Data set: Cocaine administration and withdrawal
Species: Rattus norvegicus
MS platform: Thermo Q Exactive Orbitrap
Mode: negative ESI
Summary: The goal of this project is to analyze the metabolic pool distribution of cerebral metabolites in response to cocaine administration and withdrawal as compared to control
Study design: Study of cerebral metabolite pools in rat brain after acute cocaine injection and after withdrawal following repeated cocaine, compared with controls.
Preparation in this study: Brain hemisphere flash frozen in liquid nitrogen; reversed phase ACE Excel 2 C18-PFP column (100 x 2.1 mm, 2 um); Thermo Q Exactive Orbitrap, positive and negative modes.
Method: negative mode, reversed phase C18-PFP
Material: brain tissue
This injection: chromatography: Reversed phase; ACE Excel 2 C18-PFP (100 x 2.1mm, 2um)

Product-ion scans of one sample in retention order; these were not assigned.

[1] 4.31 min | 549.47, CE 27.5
strong (>30%): 463.38 487.32 531.38
medium (5-30%): 464.39 488.47 532.41
weak (<5%): 415.32

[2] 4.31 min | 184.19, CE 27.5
strong (>30%): 139.02 167.13
medium (5-30%): 88.96 140.07 141.00 165.02
weak (<5%): 57.04 101.01 123.11 166.02

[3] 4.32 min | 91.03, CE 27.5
strong (>30%): 90.96
medium (5-30%): 70.95
weak (<5%): 58.97 89.01

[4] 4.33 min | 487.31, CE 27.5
strong (>30%): 361.35 383.48 455.43 468.47 469.25
medium (5-30%): 424.63 441.88 442.96 444.31 456.61

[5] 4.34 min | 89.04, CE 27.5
strong (>30%): 88.89

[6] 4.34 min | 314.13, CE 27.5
strong (>30%): 269.97
medium (5-30%): 183.10 226.95 272.84
weak (<5%): 246.96 273.97 295.10 297.40

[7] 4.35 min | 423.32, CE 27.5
strong (>30%): 154.06 378.01 379.24 382.15 398.23 404.53 405.34 406.13 407.00
medium (5-30%): 380.27

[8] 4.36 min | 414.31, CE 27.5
strong (>30%): 339.34 352.32 370.43 396.33
medium (5-30%): 321.39 340.34 353.50 354.91 357.31 397.31

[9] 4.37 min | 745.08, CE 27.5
strong (>30%): 735.12
medium (5-30%): 699.90
weak (<5%): 652.04 697.24 697.88 703.75 709.84 733.44 736.18

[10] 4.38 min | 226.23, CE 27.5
strong (>30%): 184.05
medium (5-30%): 182.16 185.10
weak (<5%): 167.04

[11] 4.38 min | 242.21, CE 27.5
strong (>30%): 180.14
medium (5-30%): 85.98 167.14 181.15 197.14 198.15 212.87 224.09 225.07
weak (<5%): 73.95

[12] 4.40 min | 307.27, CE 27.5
strong (>30%): 259.17 261.16
medium (5-30%): 260.36 262.11 279.10 289.12
weak (<5%): 233.22 245.14 257.20 280.12

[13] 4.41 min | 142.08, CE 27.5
strong (>30%): 142.12
weak (<5%): 70.92 96.82 98.95 100.92 102.95 113.11 123.11 126.05 127.04

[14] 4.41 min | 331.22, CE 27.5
strong (>30%): 162.02 243.18 269.18 287.17 313.29
medium (5-30%): 189.12 253.00 270.30 288.27 314.20

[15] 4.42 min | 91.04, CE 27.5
strong (>30%): 90.92
medium (5-30%): 58.94 70.99
weak (<5%): 88.89

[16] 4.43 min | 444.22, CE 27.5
strong (>30%): 128.05 145.98 271.13 315.21 400.19 426.17 427.22
medium (5-30%): 314.13 316.17 401.29

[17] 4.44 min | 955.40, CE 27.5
strong (>30%): 937.69
medium (5-30%): 928.97 931.86
weak (<5%): 927.97 933.69 940.14 940.79

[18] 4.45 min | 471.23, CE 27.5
strong (>30%): 371.37 396.06 426.44 427.45 452.48 453.17 454.30
medium (5-30%): 154.01 317.08 442.80

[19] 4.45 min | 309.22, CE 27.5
strong (>30%): 247.12 291.20
medium (5-30%): 248.20 292.22
weak (<5%): 265.19

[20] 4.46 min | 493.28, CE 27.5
strong (>30%): 475.27 476.27
medium (5-30%): 373.26
weak (<5%): 374.40 448.03 450.11 461.94 493.10

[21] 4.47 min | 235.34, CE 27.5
strong (>30%): 78.91 190.99 220.14
medium (5-30%): 161.25 163.21 212.78 217.13 217.97 221.21 235.22

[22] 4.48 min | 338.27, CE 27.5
strong (>30%): 319.57 320.24
medium (5-30%): 170.00 198.05 293.13 294.22 295.11 306.35 307.21 321.22

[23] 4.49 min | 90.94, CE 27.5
strong (>30%): 90.93
medium (5-30%): 70.87
weak (<5%): 59.11 88.98

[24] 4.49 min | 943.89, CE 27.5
strong (>30%): 620.37 761.77 870.50
medium (5-30%): 618.35 619.61 621.30 761.05 849.38 871.18 934.79

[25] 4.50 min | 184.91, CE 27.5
strong (>30%): 88.91 140.39 141.02 167.06 185.02
medium (5-30%): 89.95 115.05 142.27 152.77 154.99

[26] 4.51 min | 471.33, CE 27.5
strong (>30%): 453.33
medium (5-30%): 195.12 426.17 427.21 441.32 452.26 454.33
weak (<5%): 366.97 424.88 428.46

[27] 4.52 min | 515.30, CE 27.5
strong (>30%): 497.24
medium (5-30%): 411.31 412.39 498.35
weak (<5%): 393.38

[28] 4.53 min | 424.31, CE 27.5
strong (>30%): 127.95 295.24 406.15
medium (5-30%): 296.26 355.25 380.25 381.29 407.24
weak (<5%): 356.33 379.14

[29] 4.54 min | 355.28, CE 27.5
strong (>30%): 307.22 309.21 311.20 337.16
medium (5-30%): 191.12 228.96 281.23 283.29 310.22 312.40

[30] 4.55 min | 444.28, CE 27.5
strong (>30%): 127.97 146.08 314.16 400.27 401.39 426.21
medium (5-30%): 271.34 315.18 399.60 427.25

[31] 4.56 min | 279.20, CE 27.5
strong (>30%): 234.93 261.07
medium (5-30%): 166.91 207.26 217.18 236.11 247.04 248.15 250.10 262.17

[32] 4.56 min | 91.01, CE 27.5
strong (>30%): 91.03
medium (5-30%): 59.02 70.98
weak (<5%): 88.98

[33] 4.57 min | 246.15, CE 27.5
strong (>30%): 218.03
medium (5-30%): 132.96 182.24 202.10 206.92 219.17
weak (<5%): 147.13 159.96 174.98 198.16

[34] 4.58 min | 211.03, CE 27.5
strong (>30%): 154.00 167.12
weak (<5%): 148.16

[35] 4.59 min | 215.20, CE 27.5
strong (>30%): 169.03
medium (5-30%): 113.07 170.14 171.16 195.11 197.12
weak (<5%): 84.89 179.11 198.18 215.06

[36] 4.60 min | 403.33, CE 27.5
strong (>30%): 223.15
medium (5-30%): 142.99 178.88 284.14 297.13 334.96 358.14 359.10 360.18 385.32

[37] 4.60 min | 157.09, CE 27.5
strong (>30%): 157.09
weak (<5%): 113.05 139.05

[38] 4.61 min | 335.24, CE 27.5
strong (>30%): 294.86
medium (5-30%): 187.07 273.22 275.25 290.20 291.14 292.10 316.18 317.28
weak (<5%): 257.22

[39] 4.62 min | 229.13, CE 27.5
strong (>30%): 184.89 188.94
medium (5-30%): 115.04 167.02 183.29 184.25 211.17 229.16
weak (<5%): 141.03 157.15

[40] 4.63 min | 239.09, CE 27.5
strong (>30%): 128.98 221.13
medium (5-30%): 195.20
weak (<5%): 82.98 137.08 155.05 223.07

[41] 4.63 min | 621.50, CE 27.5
strong (>30%): 535.44 536.45 559.41 603.39
medium (5-30%): 560.49 604.51
weak (<5%): 487.30 577.28

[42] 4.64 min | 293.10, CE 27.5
strong (>30%): 221.21 236.07

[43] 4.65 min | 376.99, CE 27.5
strong (>30%): 315.05
medium (5-30%): 358.84
weak (<5%): 293.18

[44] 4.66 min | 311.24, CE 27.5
strong (>30%): 249.22 293.24
medium (5-30%): 250.31 294.23

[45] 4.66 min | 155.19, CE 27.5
strong (>30%): 155.17
medium (5-30%): 110.96 126.97 137.15
weak (<5%): 112.06 113.08 127.87 135.93 141.20 146.19

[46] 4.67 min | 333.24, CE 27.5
strong (>30%): 285.17 287.26
medium (5-30%): 205.12 283.18 286.23 288.23 315.18
weak (<5%): 203.03 217.18 259.07

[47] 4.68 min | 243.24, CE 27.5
strong (>30%): 125.09
medium (5-30%): 168.99

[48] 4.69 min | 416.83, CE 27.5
strong (>30%): 355.24 373.17
medium (5-30%): 295.01 353.37 354.17 356.39 372.14 397.94 401.47 416.84

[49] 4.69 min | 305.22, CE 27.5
strong (>30%): 277.12
medium (5-30%): 278.08
weak (<5%): 249.01 250.07 251.00 261.04 263.12 305.21

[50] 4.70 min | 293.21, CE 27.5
strong (>30%): 193.17 221.13 236.04 249.27
weak (<5%): 237.06 250.16

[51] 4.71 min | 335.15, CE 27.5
strong (>30%): 273.16 317.16
medium (5-30%): 271.25 274.27 291.25 294.95 299.20 318.28
weak (<5%): 290.61 292.35

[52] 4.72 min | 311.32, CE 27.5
strong (>30%): 249.17 293.18
medium (5-30%): 250.24 294.18
weak (<5%): 266.13 267.13 268.19 292.10

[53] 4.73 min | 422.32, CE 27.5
strong (>30%): 124.00 255.98 316.07
medium (5-30%): 150.83 203.07 232.05 257.15 317.08 378.09 405.21

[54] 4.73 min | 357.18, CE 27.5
strong (>30%): 314.17
medium (5-30%): 295.08 297.29 312.46 313.19 315.27 339.26
weak (<5%): 311.24 338.05 340.32

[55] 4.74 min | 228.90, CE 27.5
strong (>30%): 184.86 188.88
medium (5-30%): 183.12 184.16 211.04
weak (<5%): 99.10 112.99 164.05 197.01 228.93

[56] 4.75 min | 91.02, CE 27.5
strong (>30%): 90.85
medium (5-30%): 70.95
weak (<5%): 59.07 89.04

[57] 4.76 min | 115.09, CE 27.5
strong (>30%): 114.91
medium (5-30%): 70.95
weak (<5%): 86.94 96.89

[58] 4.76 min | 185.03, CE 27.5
strong (>30%): 89.00 141.05 166.96 185.06
medium (5-30%): 115.01 123.04 140.05 143.02 157.05 166.33

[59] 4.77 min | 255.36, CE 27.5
strong (>30%): 110.97 211.10 237.19 255.34
medium (5-30%): 185.11 224.05 226.01 227.18 235.32 238.29

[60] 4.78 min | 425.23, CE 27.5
strong (>30%): 381.09
medium (5-30%): 382.19

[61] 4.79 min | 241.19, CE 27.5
strong (>30%): 141.01 223.13
medium (5-30%): 123.19 195.22 197.06 224.05
weak (<5%): 99.09 142.22 221.99 225.20

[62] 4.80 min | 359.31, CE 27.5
strong (>30%): 297.23 315.24 341.20
medium (5-30%): 203.12 217.22 271.20 281.10 298.32 316.37 342.30

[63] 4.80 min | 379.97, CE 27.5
strong (>30%): 347.94

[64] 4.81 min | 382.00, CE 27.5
strong (>30%): 350.03
medium (5-30%): 349.05
weak (<5%): 348.17

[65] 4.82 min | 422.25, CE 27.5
strong (>30%): 316.14
medium (5-30%): 123.90 232.02 256.01 317.19
weak (<5%): 150.87 203.09 231.21 257.09 406.17

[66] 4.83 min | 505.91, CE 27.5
strong (>30%): 444.19 487.34
medium (5-30%): 325.37 326.29 343.14 401.01 461.97 473.30 488.39
weak (<5%): 461.03

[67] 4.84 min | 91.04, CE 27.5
strong (>30%): 90.99
medium (5-30%): 58.89 71.03
weak (<5%): 88.96

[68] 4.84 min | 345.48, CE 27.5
strong (>30%): 280.38 281.44 282.48 325.46
medium (5-30%): 271.20 283.46 324.54 326.36
weak (<5%): 313.25 327.31

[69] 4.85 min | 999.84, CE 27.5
strong (>30%): 985.45
medium (5-30%): 980.46
weak (<5%): 982.75

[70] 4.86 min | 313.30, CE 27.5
strong (>30%): 251.31 295.23
medium (5-30%): 252.22 296.20

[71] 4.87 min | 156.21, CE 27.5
strong (>30%): 156.15
medium (5-30%): 70.95 110.99 113.01 127.13 137.15 141.34
weak (<5%): 111.92 124.89 139.06

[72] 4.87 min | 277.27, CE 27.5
strong (>30%): 205.18 233.11
medium (5-30%): 206.15 221.16 234.11

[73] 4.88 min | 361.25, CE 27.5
strong (>30%): 299.20 343.21
medium (5-30%): 300.33 317.22 318.32 344.24
weak (<5%): 325.23

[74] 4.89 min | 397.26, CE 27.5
strong (>30%): 277.37 316.28 334.32 352.18 353.09 378.13 379.45
medium (5-30%): 321.58 351.04 369.30

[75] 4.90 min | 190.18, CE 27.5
strong (>30%): 190.23
medium (5-30%): 189.42

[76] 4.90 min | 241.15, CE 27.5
strong (>30%): 128.98 223.15
medium (5-30%): 111.06 197.17
weak (<5%): 83.09 195.18 221.13 224.19

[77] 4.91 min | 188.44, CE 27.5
strong (>30%): 188.45
weak (<5%): 125.14 126.05 141.09 145.04 168.15 169.26

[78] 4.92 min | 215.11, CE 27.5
strong (>30%): 169.07 197.04
medium (5-30%): 179.12
weak (<5%): 171.20 195.06 198.13

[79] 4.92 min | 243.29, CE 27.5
strong (>30%): 128.97 130.06 197.05 224.10 225.21
medium (5-30%): 127.10 128.22 198.25 212.99 226.25

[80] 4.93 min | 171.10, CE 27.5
strong (>30%): 171.06
weak (<5%): 126.12 127.11 153.08

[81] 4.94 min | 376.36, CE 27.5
strong (>30%): 301.27 343.18 358.18 359.29
medium (5-30%): 302.28 314.16 331.18 344.19 357.16 360.20

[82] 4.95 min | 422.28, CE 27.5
strong (>30%): 123.98 316.03
medium (5-30%): 203.05 231.40 232.16 256.12 257.14 314.25 317.16 392.19

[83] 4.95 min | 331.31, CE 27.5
strong (>30%): 313.30
medium (5-30%): 314.33
weak (<5%): 273.12 331.28

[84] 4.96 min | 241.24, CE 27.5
strong (>30%): 127.09 184.17 223.10
medium (5-30%): 112.98 129.17 185.04 196.11 197.07 224.07 225.25

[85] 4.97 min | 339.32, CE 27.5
strong (>30%): 277.29 321.28
medium (5-30%): 265.17 278.23 322.38
weak (<5%): 209.18 221.17 237.25 295.23 320.22

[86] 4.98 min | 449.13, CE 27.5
strong (>30%): 385.20
medium (5-30%): 242.96 285.19 355.27 386.23 404.24 431.24
weak (<5%): 405.24 419.13 432.27

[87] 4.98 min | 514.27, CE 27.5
strong (>30%): 514.33
medium (5-30%): 353.15 496.32
weak (<5%): 354.25 370.44 371.37 412.28 430.34 432.34 497.31

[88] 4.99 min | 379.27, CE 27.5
strong (>30%): 261.35 305.22 334.80
medium (5-30%): 142.92 236.03 249.27 322.37 347.23 360.06 360.89

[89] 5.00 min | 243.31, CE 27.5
strong (>30%): 197.15
medium (5-30%): 99.05 127.06 198.19 207.17 223.15 224.17 225.23 243.18
weak (<5%): 96.99

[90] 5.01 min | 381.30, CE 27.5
strong (>30%): 129.84 306.47 307.45 318.27 319.36 335.99 337.34 363.39
medium (5-30%): 235.37 380.95

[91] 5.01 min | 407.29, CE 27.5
strong (>30%): 343.33 345.35
medium (5-30%): 289.19 325.32 327.28 344.30 346.43 353.25 371.21 389.39

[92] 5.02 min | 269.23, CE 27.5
strong (>30%): 169.04 251.18
medium (5-30%): 171.15 197.07 223.22 252.29
weak (<5%): 170.16

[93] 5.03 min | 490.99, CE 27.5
strong (>30%): 429.36 473.28
medium (5-30%): 446.26 472.36 491.34
weak (<5%): 383.99 413.87 417.24 428.20 445.42

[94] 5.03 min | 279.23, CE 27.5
strong (>30%): 233.15 261.13
medium (5-30%): 234.14 262.11
weak (<5%): 235.12

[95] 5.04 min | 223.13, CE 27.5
strong (>30%): 141.05
medium (5-30%): 96.02 124.03 195.08 205.09
weak (<5%): 98.10 223.18

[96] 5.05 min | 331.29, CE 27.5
strong (>30%): 313.25
medium (5-30%): 314.25
weak (<5%): 331.26

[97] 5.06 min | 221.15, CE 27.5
strong (>30%): 177.10
medium (5-30%): 203.04
weak (<5%): 123.08

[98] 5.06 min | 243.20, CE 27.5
strong (>30%): 197.11
medium (5-30%): 141.13 198.16 207.13 223.14 225.13
weak (<5%): 85.02 157.17 199.29

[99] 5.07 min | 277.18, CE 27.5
strong (>30%): 205.15 233.09

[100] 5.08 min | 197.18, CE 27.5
strong (>30%): 197.08
medium (5-30%): 179.16
weak (<5%): 58.99 82.97 135.09 153.15 154.00 165.01 180.16 180.87

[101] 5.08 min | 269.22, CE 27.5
strong (>30%): 140.99 157.02 225.18 251.16
medium (5-30%): 127.07 139.00 155.06 223.15 226.30 252.31

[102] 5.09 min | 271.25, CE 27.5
strong (>30%): 225.22 253.24
medium (5-30%): 211.16 226.19 252.26 254.32
weak (<5%): 183.12 209.29 212.29 269.29

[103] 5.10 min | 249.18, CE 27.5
strong (>30%): 205.14
medium (5-30%): 206.10

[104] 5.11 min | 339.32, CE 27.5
strong (>30%): 145.04 295.23 321.25
medium (5-30%): 127.04 271.22 294.07 296.13 308.50 320.15 322.42

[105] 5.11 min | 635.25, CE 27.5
strong (>30%): 407.22
medium (5-30%): 306.94 381.23 408.34 463.30 481.25 543.28
weak (<5%): 253.21 482.22 617.33

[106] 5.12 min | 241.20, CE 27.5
strong (>30%): 141.04

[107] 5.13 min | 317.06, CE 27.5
strong (>30%): 273.21

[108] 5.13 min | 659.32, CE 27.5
strong (>30%): 431.20 482.26
medium (5-30%): 245.03 328.97 432.24 481.26 487.28 505.27 566.33 567.25

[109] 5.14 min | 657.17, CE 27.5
strong (>30%): 328.98 481.30 565.24
medium (5-30%): 245.07 253.16 403.04 482.37 566.35
weak (<5%): 330.05 381.09

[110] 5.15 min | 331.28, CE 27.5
strong (>30%): 313.24
medium (5-30%): 314.25 331.28
weak (<5%): 279.26

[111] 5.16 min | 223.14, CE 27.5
strong (>30%): 205.25
medium (5-30%): 223.12
weak (<5%): 82.97 178.24 187.16

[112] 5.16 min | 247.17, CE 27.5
strong (>30%): 203.11
medium (5-30%): 149.05
weak (<5%): 229.19

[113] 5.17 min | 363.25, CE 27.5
strong (>30%): 319.19 345.27
medium (5-30%): 288.28 295.11 321.82 327.22 330.11 331.29 335.28 344.23

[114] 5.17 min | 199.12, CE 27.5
strong (>30%): 199.17

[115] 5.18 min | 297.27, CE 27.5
strong (>30%): 185.06 279.21
medium (5-30%): 169.19 186.16 280.22
weak (<5%): 183.08

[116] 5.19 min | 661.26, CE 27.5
strong (>30%): 433.28
medium (5-30%): 245.05 307.09 434.25 489.25 507.28 508.40 569.31
weak (<5%): 227.12 279.35

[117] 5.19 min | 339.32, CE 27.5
strong (>30%): 230.13 295.11 321.42
medium (5-30%): 262.11 283.39 307.01 311.27 320.31 322.51 339.45

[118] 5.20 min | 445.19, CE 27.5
strong (>30%): 388.26
medium (5-30%): 221.13 313.33
weak (<5%): 415.39
